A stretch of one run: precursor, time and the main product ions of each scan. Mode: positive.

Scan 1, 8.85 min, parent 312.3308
strong (>30%): 149.062 312.331
medium (5-30%): 105.035
weak (<5%): 175.149

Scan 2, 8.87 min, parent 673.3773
strong (>30%): 670.463 670.966 671.472
medium (5-30%): 669.957 673.377
weak (<5%): 365.139 407.208

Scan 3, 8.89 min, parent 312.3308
strong (>30%): 149.061 312.330
medium (5-30%): 88.078 105.036 116.972 135.081

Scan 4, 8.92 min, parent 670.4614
strong (>30%): 670.463
medium (5-30%): 365.141 667.407 667.444 668.424
weak (<5%): 115.076 325.205 337.100 366.140 407.212 619.907 666.447 667.092 667.530

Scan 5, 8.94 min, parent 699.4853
strong (>30%): 699.483
weak (<5%): 99.080 117.091 157.117 175.139 337.107 338.115 349.185 389.260 447.303 505.346 696.447 697.479

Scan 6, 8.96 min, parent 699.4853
strong (>30%): 699.484
weak (<5%): 59.052 108.091 117.090 175.132 186.124 233.177 313.194 337.107 389.263 447.303 563.387 679.463 696.426 697.482

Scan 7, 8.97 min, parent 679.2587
strong (>30%): 337.109 365.141
medium (5-30%): 108.088 117.094 338.115 366.143
weak (<5%): 175.135

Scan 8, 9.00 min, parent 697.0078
strong (>30%): 117.093 157.105 175.134 186.127 233.176 331.212 337.107 389.258 447.298 448.302 505.337 563.377 621.428 679.471 693.487 695.472
medium (5-30%): 115.079 255.158 371.250 445.284 503.325 661.459

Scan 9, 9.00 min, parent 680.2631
strong (>30%): 337.109 365.140
medium (5-30%): 117.092 338.113 366.143
weak (<5%): 108.087

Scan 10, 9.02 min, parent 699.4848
strong (>30%): 699.485
weak (<5%): 99.083 115.079 117.093 157.104 157.123 175.135 186.128 384.326 387.240 389.254 390.260 401.360 447.301 505.343 506.335 563.384 621.426 697.436 697.475

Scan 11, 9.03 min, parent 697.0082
strong (>30%): 117.092 175.134 313.206 331.221 337.107 384.327 389.255 401.360 563.386 665.606 679.470 693.472 694.460 695.469
medium (5-30%): 115.076 390.243 447.304 448.307 505.328 621.412 677.464

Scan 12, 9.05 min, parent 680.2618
strong (>30%): 337.109 365.140
medium (5-30%): 117.092 338.112 366.144

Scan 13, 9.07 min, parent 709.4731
strong (>30%): 365.141 709.473
medium (5-30%): 108.087 117.091 137.108 175.135 195.151 323.091 337.109 357.267 366.143 389.260 401.295 445.320 707.488
weak (<5%): 157.125 367.146 706.465

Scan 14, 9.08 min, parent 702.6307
strong (>30%): 384.330 699.484 699.986 700.487
medium (5-30%): 365.139 385.334 401.358 402.360 665.605 666.607 698.980 700.989
weak (<5%): 355.302

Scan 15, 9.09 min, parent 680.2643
strong (>30%): 337.109 365.140
medium (5-30%): 338.111 366.143 381.391 645.637 677.453
weak (<5%): 646.642

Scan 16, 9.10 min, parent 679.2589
strong (>30%): 337.109 365.141
medium (5-30%): 338.111 366.144 381.388 645.637
weak (<5%): 646.644 677.451

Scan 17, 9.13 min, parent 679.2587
strong (>30%): 337.108 365.140
medium (5-30%): 338.113 366.143 381.388 645.641 677.455

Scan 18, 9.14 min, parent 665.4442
strong (>30%): 665.443
medium (5-30%): 87.047 325.202 357.271 365.145 401.293 662.439 662.954 663.471
weak (<5%): 115.077 117.092 279.065 313.236 323.082 337.115 339.249 402.297 438.229

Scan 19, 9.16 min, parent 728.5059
strong (>30%): 728.505
medium (5-30%): 725.502 725.837 726.173 726.504
weak (<5%): 117.092 157.104 157.127 175.133 186.126 233.178 389.256 447.305 505.343 506.343 563.378 621.436 724.973 725.406 725.960 726.851

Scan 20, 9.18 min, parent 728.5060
strong (>30%): 728.505
medium (5-30%): 725.504 725.838 726.170
weak (<5%): 117.094 157.121 175.135 186.123 215.145 313.194 331.212 337.109 389.254 447.299 487.330 505.341 563.381 621.435 679.463 724.986 726.504 726.833

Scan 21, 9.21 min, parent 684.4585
strong (>30%): 684.460
medium (5-30%): 337.112 338.112 365.140 366.142 367.142 381.387 645.637 646.644 680.951 681.447
weak (<5%): 339.115 364.361 382.389 661.453 661.958 663.643 682.468

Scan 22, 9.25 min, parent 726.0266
strong (>30%): 337.109 723.486 724.488
medium (5-30%): 87.045 115.078 117.092 157.105 175.134 186.124 203.091 233.175 323.092 338.111 371.243 389.255 401.297 415.300 447.300 505.342 506.343 563.386 564.380 621.430 622.433 679.467 680.466 723.404 723.610

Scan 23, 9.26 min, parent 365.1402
strong (>30%): 365.138
medium (5-30%): 243.102

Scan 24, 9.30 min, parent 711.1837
strong (>30%): 365.139 366.144 709.468
medium (5-30%): 87.046 108.087 115.076 117.092 137.106 157.124 166.131 175.136 233.177 323.079 337.112 357.268 367.136 401.288 445.320 447.294 505.343 563.379 621.425 679.462 707.408 707.484 708.407 708.503
weak (<5%): 503.321

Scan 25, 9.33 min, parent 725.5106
strong (>30%): 723.487 725.505
medium (5-30%): 108.089 115.078 117.094 157.106 175.132 233.176 313.208 337.105 415.310 438.291 447.303 496.337 505.343 667.336 723.403
weak (<5%): 157.126 232.113 323.092 357.271 371.286 380.253 389.254 409.275 621.325 621.429

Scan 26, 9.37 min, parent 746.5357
strong (>30%): 117.092 157.106 157.122 175.135 186.125 233.177 389.255 447.297 505.342 563.379 621.427 679.467 737.512 744.850
medium (5-30%): 99.082 115.076 255.159 313.204 331.212 371.244 390.258 445.283 448.301 506.344 545.375 564.378 622.427 680.469

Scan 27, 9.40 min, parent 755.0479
strong (>30%): 447.302 753.496
medium (5-30%): 115.076 117.092 157.104 157.122 175.134 186.127 233.180 244.166 313.205 331.227 371.243 389.250 390.263 445.321 448.297 503.321 505.339 561.348 563.379 564.382 621.431 622.429 679.468 680.472 737.507 738.505

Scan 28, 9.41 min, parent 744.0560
strong (>30%): 115.076 117.092 157.106 157.123 175.134 186.126 389.255 447.298 505.339 563.382 621.428 679.467 737.510
medium (5-30%): 233.176 313.202 331.212 371.245 387.240 390.264 445.279 448.303 503.320 506.341 564.387 619.413 622.426 680.470 738.512

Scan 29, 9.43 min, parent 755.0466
strong (>30%): 753.495
medium (5-30%): 115.077 117.092 157.104 175.134 186.127 215.147 233.176 313.201 323.089 331.223 337.112 367.117 389.254 401.288 429.288 445.231 447.299 505.339 506.343 561.367 563.373 564.393 621.425 679.470 680.453 737.510 752.529

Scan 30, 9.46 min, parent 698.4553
strong (>30%): 698.459
medium (5-30%): 101.060 384.330 401.359 675.459
weak (<5%): 99.081 262.258 338.112 665.600 675.967

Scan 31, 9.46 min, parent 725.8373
strong (>30%): 725.840
medium (5-30%): 117.090 175.133 337.107 447.295 621.436 722.498 723.490
weak (<5%): 99.083 115.075 157.120 380.248 640.419 679.463

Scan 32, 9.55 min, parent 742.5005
strong (>30%): 742.501
medium (5-30%): 115.077 117.090 447.296 505.341
weak (<5%): 157.124 175.135 186.128 229.147 337.111 371.253 387.229 389.248 438.289 445.275 503.311 564.380 619.417 679.471 680.458 719.503 737.507 740.491

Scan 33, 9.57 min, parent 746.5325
strong (>30%): 743.000 743.507 744.008 744.851
medium (5-30%): 117.091 175.132 387.242 389.254 445.285 447.299 467.317 467.814 503.327 505.332 563.387 664.042 680.466 720.004 737.518 742.498 744.174 744.505 744.947 746.534

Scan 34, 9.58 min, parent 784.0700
strong (>30%): 117.093 157.106 175.135 186.123 215.146 233.175 389.252 447.301 505.341 563.385 621.425 679.465 680.467 725.501 725.843 726.178 781.536
medium (5-30%): 99.080 117.070 313.204 331.213 371.238 506.339 545.368 564.385 622.423 737.494 738.508

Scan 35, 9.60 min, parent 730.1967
strong (>30%): 727.480 727.978 728.482
medium (5-30%): 87.045 108.087 117.094 137.108 157.122 166.130 175.136 233.178 291.220 337.112 417.252 447.292 563.399 679.460 704.472 726.507 726.841 727.394
weak (<5%): 115.074 195.152 341.201 505.329

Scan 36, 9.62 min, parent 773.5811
strong (>30%): 115.076 117.092 157.105 175.134 186.125 233.177 313.201 389.254 445.281 447.297 505.339 563.380 621.423 679.468 737.508
medium (5-30%): 99.083 157.121 331.214 387.237 390.258 448.300 487.334 503.323 506.343 564.385 619.408 622.425 771.526

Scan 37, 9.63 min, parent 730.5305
strong (>30%): 727.478 727.977 728.482
medium (5-30%): 99.083 108.088 115.076 117.091 137.108 175.134 186.128 389.251 505.331 704.483 728.980
weak (<5%): 157.124 195.149 206.142 233.180 447.296 563.384 704.976

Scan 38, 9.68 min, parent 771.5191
strong (>30%): 771.523
medium (5-30%): 115.076 117.093 157.106 175.134 186.125 233.175 313.204 331.211 337.111 387.241 389.252 445.279 447.297 503.326 505.337 561.366 563.379 564.382 621.426 679.464 737.513
weak (<5%): 177.119 390.258 506.341 619.412 622.433 677.458

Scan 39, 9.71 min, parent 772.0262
strong (>30%): 772.024
medium (5-30%): 115.076 117.092 157.126 175.138 233.179 387.241 389.253 445.281 447.295 505.342 563.381 621.423 679.465 737.513
weak (<5%): 99.082 137.106 157.103 186.125 289.206 329.198 390.258 561.362 619.401 622.422 680.479 748.515 770.517

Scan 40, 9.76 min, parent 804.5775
strong (>30%): 115.077 117.093 157.105 157.123 175.135 186.126 233.176 313.202 331.213 389.255 447.297 505.340 563.383 621.425 679.468 737.509 745.179 795.554
medium (5-30%): 99.082 448.302 503.321 506.346 564.388 619.408 622.431 680.472 796.561 802.902

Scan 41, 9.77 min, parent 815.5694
strong (>30%): 815.567
weak (<5%): 115.076 117.092 157.105 157.122 175.135 186.123 215.148 233.178 337.108 389.256 390.260 447.294 448.300 505.336 525.354 563.381 564.386 621.421 622.429 679.464 680.471 737.511 795.555

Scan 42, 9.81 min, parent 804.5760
strong (>30%): 115.076 117.092 175.134 186.124 233.177 389.254 447.295 505.340 563.384 621.425 679.469 737.510 745.184 795.550
medium (5-30%): 99.082 157.105 157.124 313.203 331.211 387.240 445.280 448.300 503.323 506.345 564.385 619.411 622.430 680.465

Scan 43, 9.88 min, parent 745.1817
strong (>30%): 745.182
medium (5-30%): 737.511
weak (<5%): 87.043 108.088 117.093 157.124 175.136 233.174 380.256 389.259 409.264 417.245 438.287 467.319 505.343 525.345 583.896 612.414 621.421 679.469

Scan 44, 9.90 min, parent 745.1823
strong (>30%): 745.182
medium (5-30%): 409.269 467.310
weak (<5%): 115.077 117.092 261.135 337.106 365.136 380.248 389.250 409.772 438.285 438.788 447.305 467.818 495.334 496.328 505.340 525.853 539.278 554.376 563.375 621.418 679.474 737.509

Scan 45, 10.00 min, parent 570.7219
strong (>30%): 570.723
weak (<5%): 155.077 174.072 175.138 203.095 209.030 232.118 233.110 249.066 261.137 337.108 342.219 389.251 423.198 445.270 447.296 463.221 505.329 563.393

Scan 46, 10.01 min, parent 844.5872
strong (>30%): 844.588
weak (<5%): 117.092 157.105 175.134 186.122 206.143 233.175 255.160 273.189 313.210 331.211 389.257 447.298 448.313 505.336 563.381 564.385 621.430 679.468 737.512 738.509 795.547

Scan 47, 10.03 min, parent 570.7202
strong (>30%): 570.721
medium (5-30%): 233.113
weak (<5%): 99.086 117.092 155.078 174.072 175.069 203.089 204.090 207.019 232.114 249.065 261.139 262.129 292.175 307.110 331.209 365.152 371.239 447.297 481.237 505.336 563.378

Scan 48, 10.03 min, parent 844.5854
strong (>30%): 844.588
weak (<5%): 87.047 115.073 117.092 157.116 175.134 186.126 206.140 233.172 337.107 338.104 389.255 447.295 505.346 563.385 621.422 622.420 679.470 680.477 737.511 738.511 795.555 796.548 842.106

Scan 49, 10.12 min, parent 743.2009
strong (>30%): 87.044 115.075 117.091 175.131 203.096 232.118 380.248 438.297 447.292 467.815 475.287 525.854 554.369 737.507

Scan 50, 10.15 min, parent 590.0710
strong (>30%): 590.068
weak (<5%): 155.079 175.070 203.091 232.114 249.060 559.023 563.380 587.059 588.055

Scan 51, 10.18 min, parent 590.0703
strong (>30%): 590.069
weak (<5%): 155.083 174.069 191.021 203.094 209.037 232.116 249.066 261.133 290.157 307.107 331.202 389.259 438.293 447.298 505.343 559.023 563.379

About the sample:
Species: Homo sapiens
Acquired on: maXis
Study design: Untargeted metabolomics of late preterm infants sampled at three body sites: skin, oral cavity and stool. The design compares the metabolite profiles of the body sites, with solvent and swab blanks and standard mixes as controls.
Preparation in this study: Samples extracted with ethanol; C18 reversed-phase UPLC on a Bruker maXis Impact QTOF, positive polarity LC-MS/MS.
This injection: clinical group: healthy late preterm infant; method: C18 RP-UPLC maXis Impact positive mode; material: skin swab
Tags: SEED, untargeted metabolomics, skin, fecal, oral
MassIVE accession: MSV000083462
